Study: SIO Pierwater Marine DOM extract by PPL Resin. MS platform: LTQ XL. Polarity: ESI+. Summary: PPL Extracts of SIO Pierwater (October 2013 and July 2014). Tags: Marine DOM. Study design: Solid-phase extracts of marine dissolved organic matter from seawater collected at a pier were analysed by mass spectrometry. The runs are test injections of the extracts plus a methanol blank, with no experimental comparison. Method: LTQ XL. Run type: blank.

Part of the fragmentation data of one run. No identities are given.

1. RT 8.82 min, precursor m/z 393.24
234.098 31
247.185 26
249.113 33
251.241 47
261.220 69
263.092 31
265.186 273
277.217 40
281.268 34
291.330 62
293.245 43
305.288 49
306.767 27
318.394 37
319.287 84
324.875 25
329.267 26
331.248 117
333.167 134
335.299 270
347.208 79
349.051 408
350.184 28
355.279 35
357.254 103
361.271 1000
363.358 55
375.328 518

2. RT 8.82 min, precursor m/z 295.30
123.052 40
135.142 20
159.124 20
167.069 104
177.208 41
195.052 20
197.067 24
204.171 29
207.199 254
221.145 193
222.263 34
223.033 26
233.275 70
235.184 529
237.046 567
237.994 40
249.284 38
251.106 341
252.199 32
253.183 43
257.062 31
259.072 135
263.157 1000
265.223 79
267.056 39
277.223 467
278.319 79

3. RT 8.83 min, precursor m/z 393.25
207.132 54
223.161 49
249.009 44
251.142 45
263.256 73
265.250 345
277.228 45
279.225 44
283.227 63
293.239 64
305.253 171
317.268 141
319.296 172
329.260 71
331.109 157
332.306 71
333.236 325
335.280 374
337.419 63
343.303 49
349.056 646
357.361 244
360.292 85
361.323 1000
365.337 53
374.319 56
375.204 788
377.006 53

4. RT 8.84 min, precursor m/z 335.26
191.166 24
195.059 22
207.142 243
209.201 51
218.804 47
237.103 26
247.113 122
248.994 28
251.104 47
252.964 35
256.049 23
259.262 93
260.306 27
261.108 87
273.099 76
275.225 146
276.945 506
279.134 50
291.011 1000
292.265 23
297.116 34
299.130 229
303.230 900
304.271 27
305.309 36
307.268 81
317.258 305
318.298 37

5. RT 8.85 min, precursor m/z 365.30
159.120 39
183.127 38
185.025 532
203.156 1000
235.175 51
237.177 294
247.141 47
249.212 50
251.209 64
262.115 443
263.182 57
275.071 38
277.241 79
291.109 143
293.298 89
301.300 37
303.275 50
305.207 406
321.234 295
327.096 52
329.297 175
330.202 42
333.228 935
334.328 61
337.337 101
347.311 665
348.303 73
356.908 51

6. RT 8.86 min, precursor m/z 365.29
185.132 507
203.138 1000
237.173 229
247.171 50
249.046 33
251.187 71
262.269 455
263.265 85
265.246 44
269.225 51
275.132 94
277.198 109
289.305 36
291.344 176
292.351 36
303.297 75
305.232 331
306.279 34
307.374 385
319.385 95
321.314 269
329.185 180
333.251 779
335.216 91
336.270 34
347.273 476
348.138 106
348.803 53

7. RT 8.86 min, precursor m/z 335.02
163.173 33
190.845 38
195.225 33
205.110 35
207.138 198
220.068 49
221.056 38
229.216 46
233.216 48
247.198 40
251.183 37
259.208 72
261.060 72
263.207 40
265.081 43
273.289 39
275.156 208
276.206 44
276.980 786
278.278 61
291.131 933
293.129 85
299.204 180
302.267 151
303.155 1000
304.176 37
316.251 166
317.294 481

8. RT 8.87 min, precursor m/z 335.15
191.150 21
207.180 109
221.261 33
223.032 30
233.200 52
235.171 29
245.096 43
247.154 53
249.049 25
259.199 55
261.128 107
263.278 42
271.149 26
275.189 142
277.002 707
288.957 23
290.979 1000
293.249 22
299.221 126
303.284 747
305.237 85
317.099 294

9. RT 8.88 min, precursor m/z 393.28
166.205 28
209.172 26
233.264 40
235.188 42
236.997 31
249.193 59
251.139 30
263.078 40
265.185 248
272.907 26
290.324 110
291.220 84
305.242 46
307.305 33
317.238 44
331.220 79
333.250 195
335.185 464
336.093 33
347.360 60
349.126 550
350.268 43
357.172 152
361.289 1000
375.269 549
376.298 33
384.002 39
391.334 28

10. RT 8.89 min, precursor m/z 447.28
235.020 1000
236.024 29
301.193 21
305.203 34
319.189 93
344.951 38
357.117 37
359.349 61
360.217 27
361.191 41
371.007 120
373.235 59
383.223 25
385.368 66
387.219 136
389.282 37
397.223 22
401.472 24
403.145 290
409.133 52
411.325 304
415.226 711
416.267 37
417.501 71
429.337 485
430.259 68
431.195 21

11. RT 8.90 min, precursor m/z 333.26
205.098 42
219.059 22
233.061 24
245.003 21
259.274 24
269.126 25
273.188 31
275.061 585
277.153 53
288.993 1000
295.182 42
297.280 83
301.190 354
302.215 42
303.335 27
305.369 33
315.172 167
316.220 22

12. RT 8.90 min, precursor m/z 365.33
126.134 56
185.099 460
203.114 1000
204.104 56
215.235 43
223.075 97
233.005 43
235.245 53
237.191 266
248.904 43
253.098 60
262.285 400
263.201 52
266.250 54
275.172 39
277.136 112
291.172 100
293.047 37
303.171 97
305.189 409
319.351 54
321.282 218
329.196 121
333.300 659
334.242 80
335.337 54
347.274 617
348.384 80

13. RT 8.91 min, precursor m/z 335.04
193.122 35
207.147 176
209.103 27
215.125 27
219.230 33
234.960 48
247.080 73
248.129 27
249.259 42
259.269 27
261.270 165
263.205 49
275.218 60
277.108 369
279.218 48
285.072 45
289.285 70
291.022 621
293.274 35
297.149 69
299.206 294
302.207 106
303.183 1000
304.084 29
305.279 101
307.050 41
316.385 109
317.273 327

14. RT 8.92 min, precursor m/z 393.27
179.002 40
190.169 25
194.195 23
207.224 38
210.181 23
219.218 29
235.286 37
261.191 28
263.264 27
265.193 168
276.181 25
291.333 97
293.215 35
305.369 48
317.295 129
318.293 31
319.285 108
331.213 57
333.253 265
335.163 317
349.256 442
355.134 36
357.301 165
361.191 1000
362.307 47
363.205 89
375.265 579

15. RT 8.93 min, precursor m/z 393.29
253.219 22
265.186 255
275.074 27
279.031 37
292.256 20
303.218 42
305.235 71
313.152 20
317.233 28
319.276 95
323.352 23
329.097 35
331.279 109
333.210 303
334.852 196
347.717 22
349.089 431
357.231 75
361.195 1000
362.175 29
363.229 55
365.293 43
375.287 492
376.279 35

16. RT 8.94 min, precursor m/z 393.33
211.202 30
251.159 39
263.198 54
265.242 330
266.280 51
276.979 30
281.288 37
287.351 43
291.228 40
305.214 93
307.212 30
317.310 84
319.249 167
320.676 54
329.292 32
331.202 113
333.223 235
335.017 483
345.272 42
349.125 503
350.373 30
355.059 62
357.268 138
361.200 1000
363.251 68
375.219 527
376.213 82
377.075 45

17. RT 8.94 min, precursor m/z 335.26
177.184 24
207.158 142
209.091 36
233.248 34
247.194 80
249.288 25
253.267 46
259.318 35
261.294 52
263.138 40
273.003 55
275.126 254
276.949 675
289.022 70
291.057 1000
292.188 59
297.175 42
299.188 119
303.165 775
305.312 55
306.177 35
317.113 251
318.225 76
321.175 21

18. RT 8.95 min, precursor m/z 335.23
177.156 35
193.239 32
207.065 243
219.212 53
221.236 86
233.079 37
235.231 29
247.186 111
248.291 32
251.235 28
259.150 58
261.118 62
269.854 37
271.260 55
273.171 86
275.292 190
276.936 557
279.264 35
289.272 75
290.967 762
292.268 60
297.212 86
299.316 212
303.240 1000
306.373 40
307.097 107
317.280 524
318.360 47

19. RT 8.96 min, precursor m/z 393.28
207.185 46
261.135 54
263.146 30
265.252 155
277.306 44
289.339 45
290.273 77
291.180 45
293.170 51
303.172 33
305.347 108
307.211 39
310.316 35
317.298 55
319.288 160
331.274 119
333.202 126
335.191 324
343.362 48
349.136 539
350.149 29
355.329 33
357.397 143
361.292 1000
362.686 39
363.361 73
375.212 453
376.233 37

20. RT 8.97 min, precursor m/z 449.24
235.047 898
237.015 1000
251.188 59
263.156 42
277.271 50
321.327 395
331.268 42
335.087 61
345.367 63
347.260 96
361.305 114
363.292 62
373.251 162
375.192 233
387.242 185
389.208 315
391.209 125
403.393 68
405.157 537
411.377 131
413.381 165
417.254 993
418.215 70
419.272 43
421.368 44
431.302 500
432.284 57
440.451 46

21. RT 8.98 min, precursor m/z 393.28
205.255 38
234.007 37
239.121 29
263.101 32
265.087 275
281.273 93
289.720 29
293.235 40
301.145 45
305.281 153
307.113 45
317.099 58
319.220 230
329.383 87
331.256 104
333.279 302
335.161 311
347.270 34
349.170 466
350.226 79
357.304 178
361.236 1000
362.269 35
365.340 50
375.196 408
376.395 60
384.223 29
384.966 69

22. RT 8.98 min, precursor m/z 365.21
185.106 640
203.018 882
208.998 57
223.255 61
237.093 206
243.103 56
247.230 128
262.263 328
263.226 54
277.345 71
279.191 46
289.174 53
291.266 173
293.350 58
301.121 50
303.238 134
305.087 381
306.323 58
307.345 485
321.138 298
322.276 85
327.071 82
329.273 161
333.289 1000
335.297 76
337.294 53
347.258 787
348.219 94

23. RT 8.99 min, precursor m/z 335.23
193.020 25
207.157 141
208.218 36
209.155 21
233.232 26
235.081 34
237.233 24
247.063 49
253.185 31
261.117 32
262.329 22
263.120 60
267.248 24
271.087 22
273.235 72
275.091 132
275.908 20
276.958 519
279.024 65
291.082 854
299.191 154
303.250 1000
305.252 52
307.294 21
317.163 247
318.289 23

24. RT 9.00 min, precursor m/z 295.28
151.001 21
159.041 25
165.119 34
167.004 42
169.100 31
178.025 27
181.051 28
182.923 28
191.175 50
193.145 136
204.930 27
206.099 27
207.114 58
209.118 36
216.068 26
221.171 174
235.094 315
236.159 30
237.243 345
239.220 34
249.192 28
251.134 209
259.216 137
263.136 1000
264.248 49
267.239 39
277.294 347
278.326 50

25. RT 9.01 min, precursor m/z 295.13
163.100 25
165.181 20
179.187 21
193.170 61
195.097 23
209.099 23
211.086 35
219.186 42
221.254 113
223.193 62
235.221 297
237.192 415
239.246 51
251.149 89
259.160 162
263.206 1000
265.181 87
270.711 28
277.292 393
278.191 43

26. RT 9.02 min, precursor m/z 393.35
126.079 37
261.328 26
265.169 243
277.181 55
281.220 48
290.312 142
291.244 61
305.287 119
315.301 32
317.326 32
318.385 29
319.262 109
321.248 30
329.328 35
331.298 53
332.323 37
333.244 150
335.092 470
347.326 34
349.056 484
355.351 54
357.191 85
358.396 29
361.295 1000
362.276 34
363.335 74
375.173 506
376.213 51

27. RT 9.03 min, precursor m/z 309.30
193.138 40
221.171 43
235.221 46
245.203 36
247.149 35
249.199 190
250.135 32
251.199 109
265.214 202
273.092 22
277.185 1000
278.293 50
291.280 136
294.166 22

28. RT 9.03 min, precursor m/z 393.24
180.886 27
233.114 45
235.233 29
239.238 27
249.197 29
263.064 30
265.121 229
277.312 60
287.332 31
289.195 32
291.332 70
295.354 27
299.336 31
305.293 58
306.216 35
317.214 60
319.307 84
331.196 109
333.188 276
334.944 292
343.415 38
349.126 662
355.178 53
357.223 168
361.261 1000
363.210 120
375.189 584
384.445 27

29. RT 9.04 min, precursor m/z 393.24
231.205 37
237.255 37
249.186 38
265.236 137
277.235 33
279.323 34
289.148 60
290.293 148
291.246 56
293.275 35
305.157 76
317.217 33
319.387 101
321.235 42
331.326 114
333.289 216
335.162 427
348.308 34
349.043 422
355.275 29
357.248 212
360.259 32
361.233 1000
363.202 41
365.200 46
375.281 343
376.401 87
377.229 56

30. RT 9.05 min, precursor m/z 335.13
167.106 23
193.097 32
207.171 238
209.232 41
221.283 28
233.284 33
235.243 38
247.131 75
259.119 27
261.224 83
273.041 46
275.161 133
277.096 379
279.233 20
285.827 31
288.714 22
290.941 882
292.065 42
297.132 51
299.263 171
303.271 1000
304.287 22
305.203 78
307.327 31
317.241 302
319.844 28

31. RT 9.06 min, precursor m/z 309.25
207.126 50
221.130 55
233.010 38
235.112 51
245.137 63
249.179 112
251.118 82
265.199 130
273.130 22
277.236 1000
281.301 21
291.162 228
292.330 25

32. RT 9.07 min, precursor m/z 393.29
211.079 39
213.240 32
223.152 39
233.237 37
235.170 43
265.081 175
275.138 68
277.083 43
281.281 53
289.294 47
291.321 58
305.186 198
317.171 35
319.352 59
329.212 39
331.234 115
333.310 227
335.143 359
343.089 55
347.158 53
349.137 568
357.250 164
361.196 1000
362.331 47
363.247 92
365.415 50
375.290 570
376.416 81

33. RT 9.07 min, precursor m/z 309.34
195.093 23
207.186 21
221.128 34
235.148 40
237.200 25
245.144 53
249.266 90
250.214 24
251.182 33
265.213 131
273.116 67
277.133 1000
278.238 54
291.227 169
292.210 23

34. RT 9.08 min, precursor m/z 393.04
149.151 51
179.160 70
235.208 69
260.859 55
265.173 234
279.285 64
281.237 60
290.293 217
291.169 51
295.173 48
305.340 117
317.241 66
318.257 51
319.234 147
330.268 61
331.274 153
332.297 56
333.226 197
334.730 116
335.412 127
349.174 257
357.279 125
360.286 429
361.215 1000
363.346 64
365.354 71
374.263 176
375.230 639

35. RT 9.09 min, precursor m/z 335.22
167.124 24
195.084 25
205.045 33
207.160 142
233.085 54
235.111 31
246.894 61
251.027 24
253.161 35
259.050 26
260.242 22
261.185 91
263.279 51
273.156 40
275.251 111
276.940 450
279.077 28
289.094 23
291.004 1000
293.073 26
297.191 79
299.311 162
303.248 896
305.349 78
307.097 50
317.244 347

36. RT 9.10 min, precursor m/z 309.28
155.028 23
181.141 24
191.138 39
195.071 26
207.027 31
208.997 24
221.100 48
233.268 21
235.272 33
237.127 24
245.161 70
249.123 179
251.259 75
265.329 115
273.157 51
277.254 1000
279.292 22
281.316 20
291.193 231

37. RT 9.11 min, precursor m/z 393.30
179.126 36
207.095 38
225.106 24
231.109 37
263.233 24
265.285 225
267.166 29
277.184 47
279.247 28
290.292 136
291.236 40
293.302 27
305.276 68
307.278 26
317.366 83
319.262 157
331.389 123
333.301 270
335.159 306
343.399 31
347.189 51
349.034 567
357.203 128
361.211 1000
363.268 70
375.261 581
384.022 43
384.947 27

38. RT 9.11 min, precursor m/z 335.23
207.122 218
209.247 28
221.262 28
233.195 24
237.241 36
247.230 94
250.985 47
253.201 57
259.319 52
261.210 155
263.184 70
270.905 20
273.320 42
275.183 202
276.947 373
289.061 20
291.045 974
292.149 65
297.208 31
299.235 154
303.246 1000
304.200 30
305.341 48
317.256 371
318.315 82

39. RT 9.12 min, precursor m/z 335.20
207.099 241
208.157 32
221.123 27
231.273 27
247.145 106
249.183 34
257.109 21
259.029 36
261.190 107
262.192 34
263.185 35
273.257 64
275.066 222
276.971 496
278.268 28
279.141 32
291.058 1000
292.364 22
297.328 50
299.210 150
303.251 992
305.335 23
317.291 315
318.038 50
320.177 22

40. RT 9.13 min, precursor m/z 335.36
148.906 34
207.057 129
209.159 34
231.193 29
232.255 26
233.120 41
235.223 25
247.294 93
258.017 24
259.208 55
261.193 82
272.188 22
273.045 43
275.213 139
276.286 69
276.983 558
279.112 43
289.094 30
291.054 1000
292.212 46
297.313 64
299.117 106
303.229 901
304.217 56
305.212 30
307.270 25
317.201 296
318.264 108

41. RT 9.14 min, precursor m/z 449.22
235.062 1000
237.020 901
259.254 27
293.311 27
301.247 29
315.365 33
321.306 265
335.219 47
345.208 55
349.288 27
361.208 51
373.180 55
375.270 103
387.250 105
389.320 196
390.325 59
391.243 75
403.422 75
405.163 520
406.228 40
411.355 141
413.264 95
417.238 833
419.389 46
421.272 69
431.290 675
432.278 41
434.360 31

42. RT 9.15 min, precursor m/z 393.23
180.915 21
251.188 39
261.242 21
265.274 105
291.249 32
303.092 21
305.266 65
307.345 31
317.168 33
319.210 84
321.339 41
328.080 24
331.279 87
333.287 153
335.139 251
343.124 40
347.002 33
349.156 365
350.197 21
357.231 155
361.236 1000
363.242 46
365.255 60
375.211 403

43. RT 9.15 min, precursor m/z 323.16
175.124 48
183.097 45
195.148 62
207.232 52
209.060 37
214.081 24
219.098 30
221.108 63
235.033 114
237.064 40
247.198 38
249.139 121
251.165 96
253.152 27
261.195 28
263.219 183
264.293 26
265.203 93
267.143 27
273.228 43
277.256 66
279.233 136
285.321 24
287.211 110
291.170 1000
293.266 84
295.022 61
305.159 314

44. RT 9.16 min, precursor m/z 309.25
107.090 22
165.112 22
207.194 53
221.089 79
223.075 30
233.245 25
235.133 66
236.007 28
245.125 64
247.273 43
249.243 191
251.181 63
263.251 22
265.296 153
273.018 49
277.181 1000
278.174 27
279.116 29
281.306 24
291.245 253
292.224 21

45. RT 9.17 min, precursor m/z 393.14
234.739 40
261.134 33
265.249 196
266.147 52
275.189 47
277.322 34
289.144 88
290.302 186
291.134 51
305.356 119
307.329 55
317.259 54
319.248 151
331.178 137
333.253 242
335.116 393
342.300 41
343.168 32
347.192 54
348.276 87
349.180 511
357.228 130
361.219 1000
363.340 111
365.305 34
375.230 551
376.453 46
377.212 31

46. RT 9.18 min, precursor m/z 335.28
188.802 41
205.158 25
207.183 190
231.163 24
233.182 74
243.161 23
245.122 28
247.132 95
249.139 31
251.288 37
259.025 43
261.132 81
263.278 64
273.186 42
275.208 173
276.877 575
279.252 29
289.253 41
291.019 909
293.169 39
297.338 23
299.119 155
303.245 1000
304.221 28
305.289 82
307.101 54
317.297 460
318.356 42

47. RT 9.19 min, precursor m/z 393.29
219.178 35
231.124 39
235.116 56
265.173 256
266.214 36
267.121 35
276.977 33
281.221 49
289.261 36
290.332 159
305.277 88
317.205 62
319.298 167
321.294 46
329.201 39
331.311 112
333.279 199
335.046 522
347.345 64
349.193 625
355.233 30
357.296 109
361.260 1000
363.407 34
365.238 37
375.232 461
383.747 43
384.870 58

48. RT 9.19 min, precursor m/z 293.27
110.943 31
113.130 22
156.971 37
167.039 46
175.021 22
180.932 29
183.183 22
190.169 21
191.041 152
205.235 75
207.137 57
209.134 28
219.128 139
220.032 31
221.100 122
224.751 65
231.139 24
233.144 266
234.983 193
236.060 30
236.976 27
249.234 361
251.178 28
257.198 71
261.229 1000
263.115 51
265.187 97
275.169 571

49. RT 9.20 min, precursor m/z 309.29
193.000 24
207.241 32
221.210 53
223.048 23
235.172 65
237.161 32
245.206 59
249.211 109
251.117 62
265.208 132
266.205 22
273.174 44
277.269 1000
278.034 34
279.174 29
291.214 185

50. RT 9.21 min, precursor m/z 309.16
207.187 21
221.019 68
233.108 29
235.276 114
245.240 68
249.233 140
251.283 33
253.211 22
265.257 183
273.022 44
277.259 1000
291.113 164

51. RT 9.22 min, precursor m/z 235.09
81.004 543
84.883 55
86.077 231
97.129 76
122.944 55
125.154 37
135.143 26
148.998 71
150.100 50
157.064 26
159.200 50
161.201 225
165.074 53
171.064 68
175.193 302
178.227 52
187.072 39
189.056 140
191.083 760
193.082 211
203.129 1000
215.271 76
217.066 662
218.265 52
220.073 32
